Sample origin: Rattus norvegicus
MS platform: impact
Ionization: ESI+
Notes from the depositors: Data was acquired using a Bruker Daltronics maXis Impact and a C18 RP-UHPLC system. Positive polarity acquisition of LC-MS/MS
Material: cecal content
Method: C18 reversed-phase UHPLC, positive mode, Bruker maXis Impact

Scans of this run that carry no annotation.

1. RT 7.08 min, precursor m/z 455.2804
  (97.1019 4)
  (98.9843 35)
  (107.0871 5)
  (121.1003 7)
  (155.0112 100)
  (156.0124 6)
  (157.0625 4)
  (159.1196 6)
  (161.1316 4)
  (173.0219 12)
  (173.1355 5)
  (175.1499 7)
  (177.1652 4)
  (187.1532 7)
  (233.1514 5)
  (282.2815 6)
  (313.2740 22)
  (314.2766 7)

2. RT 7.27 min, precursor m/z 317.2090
  (105.0342 16)
  (109.1005 5)
  (223.0635 23)
  (237.0657 31)
  (238.0758 36)
  (271.1200 5)
  (297.1041 18)
  (315.1138 100)
  (317.2096 7)

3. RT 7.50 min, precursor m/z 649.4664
  (335.2204 6)
  (337.2353 11)
  (355.2615 3)
  (647.4711 6)
  (649.4632 100)

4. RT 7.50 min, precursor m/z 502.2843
  (397.2410 4)
  (415.2516 35)
  (416.2539 8)
  (433.2619 58)
  (434.2653 15)
  (451.1870 4)
  (451.2732 100)
  (452.2736 25)
  (453.2712 7)
  (469.2890 3)
  (499.3722 10)
  (500.3759 5)

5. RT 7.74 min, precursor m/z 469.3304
  (98.9837 9)
  (155.0116 20)
  (173.0211 4)
  (294.3172 36)
  (295.3166 13)
  (312.3284 10)
  (313.3319 3)
  (357.2291 2)
  (392.2884 2)
  (466.3320 4)
  (467.3239 3)
  (469.3287 100)

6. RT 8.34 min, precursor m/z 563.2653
  (490.2327 2)
  (504.2528 3)
  (505.2488 2)
  (560.5233 1)
  (563.2656 100)

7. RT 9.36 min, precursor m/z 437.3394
  (184.0737 11)
  (184.8893 5)
  (435.3202 5)
  (437.3395 100)

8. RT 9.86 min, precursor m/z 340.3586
  (88.0755 15)
  (340.3582 100)

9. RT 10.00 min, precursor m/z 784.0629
  (115.0732 3)
  (117.0905 10)
  (124.9997 2)
  (175.1333 9)
  (184.0742 100)
  (185.0811 4)
  (284.8163 3)
  (389.2584 3)
  (447.2954 5)
  (505.3373 3)
  (603.5291 8)
  (780.8568 4)

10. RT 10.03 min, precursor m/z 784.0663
  (115.0737 3)
  (117.0905 12)
  (184.0746 100)
  (233.1721 5)
  (505.3368 5)
  (563.3785 4)
  (603.5281 9)
  (621.4172 3)
  (679.4720 4)
  (780.8579 4)

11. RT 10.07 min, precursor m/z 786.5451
  (184.0736 100)
  (185.0775 5)
  (341.3097 3)
  (447.2928 2)
  (563.3772 3)
  (603.5358 7)
  (604.5407 4)
  (605.5533 31)
  (606.5566 7)
  (621.4133 4)
  (784.2178 3)
  (784.5441 3)
  (784.8724 5)
  (786.5382 29)

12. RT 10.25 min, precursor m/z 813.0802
  (87.0455 14)
  (99.0796 9)
  (117.0911 33)
  (175.1338 16)
  (184.0739 100)
  (186.1217 9)
  (207.9994 46)
  (215.1468 14)
  (233.1779 15)
  (331.2019 9)
  (389.2506 9)
  (447.2942 13)
  (563.3746 14)
  (605.5403 14)
  (621.4156 9)
  (627.5330 25)
  (629.5522 18)
  (810.5178 10)

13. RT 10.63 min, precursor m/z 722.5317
  (117.0910 95)
  (175.1339 89)
  (313.1987 79)
  (380.2442 96)
  (389.2522 85)
  (409.2683 84)
  (438.2914 62)
  (447.2888 83)
  (467.3086 68)
  (467.8097 61)
  (496.3328 65)
  (496.8336 76)
  (505.3346 100)
  (525.3545 91)
  (525.8505 63)
  (563.3802 56)
  (621.4242 64)
  (679.4481 99)

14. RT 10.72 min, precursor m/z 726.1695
  (117.0907 20)
  (186.1257 14)
  (351.2254 14)
  (380.2438 12)
  (389.2492 9)
  (409.2674 13)
  (438.2879 10)
  (438.7946 10)
  (447.2894 10)
  (467.3074 20)
  (467.8133 8)
  (496.3395 17)
  (496.8356 7)
  (505.3285 13)
  (525.3521 12)
  (621.4161 13)
  (679.4462 9)
  (726.1668 100)

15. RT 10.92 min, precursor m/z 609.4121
  (107.9671 9)
  (117.0909 12)
  (282.2859 6)
  (565.5630 7)
  (609.4153 100)

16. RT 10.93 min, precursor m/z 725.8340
  (115.0761 5)
  (117.0898 9)
  (148.9970 7)
  (215.1461 6)
  (380.2510 8)
  (389.2461 6)
  (438.2850 5)
  (438.7922 6)
  (447.3004 7)
  (467.3126 18)
  (496.3320 5)
  (505.3349 6)
  (525.3491 6)
  (563.3719 7)
  (583.4011 5)
  (621.4153 6)
  (679.4634 12)
  (725.8340 100)

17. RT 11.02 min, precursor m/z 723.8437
  (157.1054 22)
  (233.1748 25)
  (351.2283 18)
  (351.7295 17)
  (438.2908 30)
  (467.3105 24)
  (496.3327 29)
  (505.3310 23)
  (506.3467 19)
  (554.3641 21)
  (563.3825 20)
  (679.4598 33)
  (721.4931 100)
  (721.8228 77)
  (722.1593 59)

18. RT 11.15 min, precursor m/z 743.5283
  (87.0442 62)
  (117.0867 74)
  (157.1247 75)
  (233.1750 100)
  (351.2265 69)
  (380.2516 63)
  (389.2477 67)
  (409.2671 83)
  (438.2883 65)
  (447.2892 58)
  (467.3134 66)
  (496.3302 58)
  (525.3471 61)
  (525.8555 58)
  (563.3754 62)
  (679.4622 63)
  (738.5065 61)
  (741.1614 56)

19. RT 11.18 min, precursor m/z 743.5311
  (87.0447 46)
  (117.0893 56)
  (175.1367 46)
  (389.2495 67)
  (438.2912 64)
  (447.2902 100)
  (467.3095 70)
  (467.8116 43)
  (496.3353 50)
  (496.8297 38)
  (505.3315 61)
  (554.3676 48)
  (563.3706 43)
  (621.4104 56)
  (737.5026 64)
  (740.4985 39)
  (740.8384 40)
  (741.5015 41)

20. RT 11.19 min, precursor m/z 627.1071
  (90.9736 18)
  (158.9660 27)
  (175.1330 26)
  (186.1251 28)
  (215.1420 18)
  (223.0647 61)
  (233.1722 23)
  (285.0063 24)
  (299.0605 24)
  (356.0747 31)
  (359.0267 20)
  (389.2512 29)
  (409.2735 18)
  (438.2876 19)
  (447.2980 41)
  (563.3809 20)
  (621.4111 26)
  (624.0311 100)

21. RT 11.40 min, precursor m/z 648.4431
  (107.9693 8)
  (158.9675 5)
  (175.1345 10)
  (233.1749 5)
  (467.8090 5)
  (505.3262 5)
  (648.4438 100)

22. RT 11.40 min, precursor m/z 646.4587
  (117.0926 68)
  (175.1352 66)
  (226.9515 73)
  (233.1795 100)
  (389.2464 87)
  (409.2655 63)
  (447.2861 73)
  (467.8073 69)
  (505.3208 64)
  (621.4203 96)

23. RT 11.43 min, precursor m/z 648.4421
  (117.0907 4)
  (158.9696 3)
  (175.1374 6)
  (216.9274 4)
  (226.9535 3)
  (233.1781 4)
  (331.2140 4)
  (389.2492 5)
  (438.2913 4)
  (447.2923 9)
  (505.3417 4)
  (621.4105 4)
  (648.4449 100)

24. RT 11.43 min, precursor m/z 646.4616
  (117.0903 65)
  (157.1080 58)
  (158.9643 100)
  (162.9991 48)
  (175.1327 79)
  (216.9272 51)
  (226.9502 63)
  (233.1768 50)
  (313.2004 83)
  (389.2514 54)
  (409.2706 80)
  (438.2953 48)
  (447.2872 63)
  (467.8117 80)
  (505.3312 67)
  (525.3490 47)
  (563.3664 52)
  (621.4284 51)

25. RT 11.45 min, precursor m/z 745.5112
  (117.0929 7)
  (175.1310 8)
  (186.1257 9)
  (351.7265 8)
  (380.2458 15)
  (380.7534 7)
  (389.2535 10)
  (409.2691 12)
  (438.2861 14)
  (447.2967 11)
  (467.3091 10)
  (496.3271 10)
  (505.3408 11)
  (525.3533 13)
  (554.3730 7)
  (679.4660 9)
  (737.5054 11)
  (745.5135 100)

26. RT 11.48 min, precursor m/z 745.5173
  (117.0915 11)
  (157.1194 8)
  (175.1330 9)
  (371.2416 14)
  (389.2547 12)
  (409.2634 11)
  (438.2861 21)
  (447.2985 12)
  (467.3103 18)
  (467.8118 11)
  (496.3257 8)
  (505.3358 8)
  (525.3569 13)
  (554.3731 12)
  (621.4221 10)
  (679.4579 14)
  (737.4970 14)
  (745.5142 100)

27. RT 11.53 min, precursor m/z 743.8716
  (115.0762 41)
  (117.0899 50)
  (175.1335 62)
  (389.2527 50)
  (409.2661 69)
  (438.7895 56)
  (447.2923 52)
  (467.3068 100)
  (467.8112 46)
  (496.8359 43)
  (525.3510 52)
  (563.3731 44)
  (612.4047 40)
  (621.4243 66)
  (679.4576 72)
  (737.5072 52)
  (741.1761 44)
  (741.4965 66)

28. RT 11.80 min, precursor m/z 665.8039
  (87.0428 24)
  (90.9779 33)
  (99.0814 30)
  (117.0905 41)
  (158.9643 37)
  (175.1337 32)
  (226.9502 100)
  (283.2653 54)
  (311.2961 55)
  (380.7513 26)
  (438.2865 32)
  (447.2893 30)
  (496.3287 22)
  (505.3395 33)
  (525.3442 28)
  (563.3764 30)
  (621.4168 34)
  (663.4356 61)

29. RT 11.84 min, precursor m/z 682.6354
  (90.9760 7)
  (115.9643 7)
  (226.9507 13)
  (283.2636 28)
  (284.2636 8)
  (297.2812 69)
  (298.2805 15)
  (311.2958 100)
  (312.2961 26)
  (495.2671 17)
  (551.3306 30)
  (552.3340 11)
  (607.3948 33)
  (608.3942 15)
  (663.4582 8)
  (664.4592 9)
  (680.4545 10)
  (682.6375 58)

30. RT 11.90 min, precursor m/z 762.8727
  (101.0710 37)
  (115.0741 33)
  (157.1199 32)
  (186.1230 79)
  (226.9488 100)
  (233.1766 36)
  (351.2285 33)
  (380.2422 44)
  (409.2624 45)
  (438.2890 57)
  (447.2911 56)
  (467.3051 54)
  (496.3246 69)
  (505.3321 67)
  (525.3568 40)
  (554.3733 44)
  (563.3740 43)
  (737.5065 50)

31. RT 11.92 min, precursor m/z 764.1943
  (117.0916 14)
  (158.9643 11)
  (226.9515 8)
  (351.2243 12)
  (380.2488 14)
  (389.2475 6)
  (438.2913 13)
  (438.7874 13)
  (467.3087 22)
  (496.3333 13)
  (496.8355 6)
  (505.3344 9)
  (525.3471 9)
  (554.3690 8)
  (621.4232 7)
  (679.4656 16)
  (737.5081 8)
  (764.1904 100)

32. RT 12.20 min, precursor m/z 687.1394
  (90.9762 7)
  (117.0942 8)
  (175.1367 5)
  (216.9242 6)
  (226.9539 19)
  (283.2690 7)
  (298.2847 11)
  (311.2929 14)
  (312.2977 19)
  (380.2493 7)
  (409.2670 8)
  (438.7850 6)
  (679.4635 12)
  (683.6357 12)
  (684.6357 9)
  (685.2277 8)
  (685.4436 6)
  (687.1351 100)
